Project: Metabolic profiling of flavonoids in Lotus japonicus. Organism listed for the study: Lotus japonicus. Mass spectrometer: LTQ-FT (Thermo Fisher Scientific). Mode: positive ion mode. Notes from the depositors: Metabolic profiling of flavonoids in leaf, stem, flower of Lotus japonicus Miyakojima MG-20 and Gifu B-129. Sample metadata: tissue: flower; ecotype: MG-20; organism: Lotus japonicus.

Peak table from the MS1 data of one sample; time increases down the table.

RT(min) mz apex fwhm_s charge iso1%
53.22 405.2075 2.5e4 46 - -
53.31 309.9981 9.3e4 3 - -
53.33 540.6109 2.9e4 3 - -
53.38 405.4584 1.8e4 9 - -
53.39 551.3381 4.6e4 5 - -
53.39 818.9086 2.4e4 4 - -
53.44 610.2670 5.8e4 5 - -
53.44 818.9609 2.6e4 4 - -
53.49 405.4581 1.6e4 4 - -
53.50 818.9530 3.2e4 4 - -
53.51 550.8479 2.0e4 8 - -
53.51 842.3747 1.7e4 8 - -
53.55 814.9656 4.3e4 7 - -
53.56 480.9818 1.2e5 3 - -
53.56 478.9843 8.6e4 3 - -
53.57 550.8480 1.9e4 25 1 51
53.58 815.9624 2.6e4 4 - -
53.59 378.0323 4.8e4 3 - -
53.59 1166.6109 1.8e4 7 - -
53.63 405.4582 1.7e4 18 - -
53.64 611.2870 2.0e4 6 - -
53.68 1101.6517 2.6e4 39 - -
53.72 816.9613 3.6e4 4 - -
53.81 235.1821 9.6e4 3 - -
53.81 482.9811 2.9e4 3 - -
53.83 814.9638 3.6e4 3 - -
53.83 816.9579 3.0e4 4 1 15
53.94 478.9830 1.1e5 2 - -
53.94 814.9680 7.9e4 4 - -
53.94 1123.6740 5.5e4 6 - -
53.94 611.2832 3.2e4 4 - -
53.95 1164.6176 3.5e4 4 - -
53.96 405.4582 1.9e4 10 - -
53.97 841.8756 2.1e4 5 1 32
53.98 1163.6140 3.1e4 16 - -
53.98 550.8483 1.7e4 17 - -
53.98 1165.6149 1.7e4 9 - -
53.98 551.8526 2.5e4 3 - -
53.98 812.9217 1.8e4 3 - -
54.00 609.2713 8.6e4 3 - -
54.03 480.9850 1.1e5 3 - -
54.03 610.2759 8.9e4 5 - -
54.09 814.9619 2.8e4 3 - -
54.11 478.9833 8.3e4 3 - -
54.16 405.4585 1.6e4 21 - -
54.24 482.9787 6.2e4 3 - -
54.25 307.9999 7.1e4 3 - -
54.27 611.2869 1.9e4 7 - -
54.28 482.9818 6.6e4 3 - -
54.28 814.9677 5.6e4 3 - -
54.34 307.9996 6.3e4 3 - -
54.34 816.9650 4.0e4 3 - -
54.35 550.8479 1.8e4 14 1 57
54.37 405.2075 2.4e4 39 - -
54.38 478.9876 7.0e4 3 - -
54.39 482.9774 5.0e4 3 - -
54.41 815.9663 1.7e4 7 - -
54.42 480.9817 7.9e4 3 - -
54.45 582.3043 1.9e4 3 - -
54.47 309.9997 7.0e4 3 - -
54.47 1102.4915 5.7e4 4 - -
54.47 481.9842 2.6e4 4 - -
54.49 405.4584 1.7e4 7 - -
54.50 540.9433 3.8e4 3 - -
54.55 482.9822 7.1e4 3 - -
54.55 814.9704 6.4e4 3 - -
54.58 307.9979 9.4e4 3 - -
54.59 550.8479 1.8e4 9 - -
54.59 405.4581 1.6e4 8 - -
54.60 816.9656 2.6e4 3 - -
54.64 480.9833 6.7e4 3 - -
54.64 818.9608 1.6e4 3 - -
54.66 308.0016 9.3e4 3 - -
54.66 814.9685 4.5e4 3 1 27
54.68 405.2072 2.0e4 8 - -
54.72 309.9955 8.6e4 2 - -
54.78 812.9124 2.0e4 5 - -
54.80 309.9986 1.1e5 3 - -
54.80 1166.6097 1.7e4 4 - -
54.83 814.9602 2.7e4 3 - -
54.88 307.9994 9.9e4 3 - -
54.88 816.9606 3.8e4 3 - -
54.89 810.3865 1.1e5 3 - -
54.89 540.9465 4.0e4 4 - -
54.93 405.4585 1.7e4 35 - -
54.99 235.1781 1.1e5 3 - -
54.99 376.0352 3.4e4 3 - -
55.04 550.8483 2.2e4 39 - -
55.05 482.9841 5.2e4 3 - -
55.07 480.9812 8.4e4 3 - -
55.11 478.9869 7.0e4 3 - -
55.13 307.9986 7.5e4 2 - -
55.14 816.9587 4.4e4 4 - -
55.21 610.2674 8.6e4 4 - -
55.22 818.9585 2.6e4 2 - -
55.22 1123.6341 1.8e4 7 - -
55.24 405.2074 2.2e4 34 - -
55.25 812.9176 2.3e4 4 - -
55.26 405.4583 1.8e4 15 - -
55.30 308.0007 8.9e4 3 - -
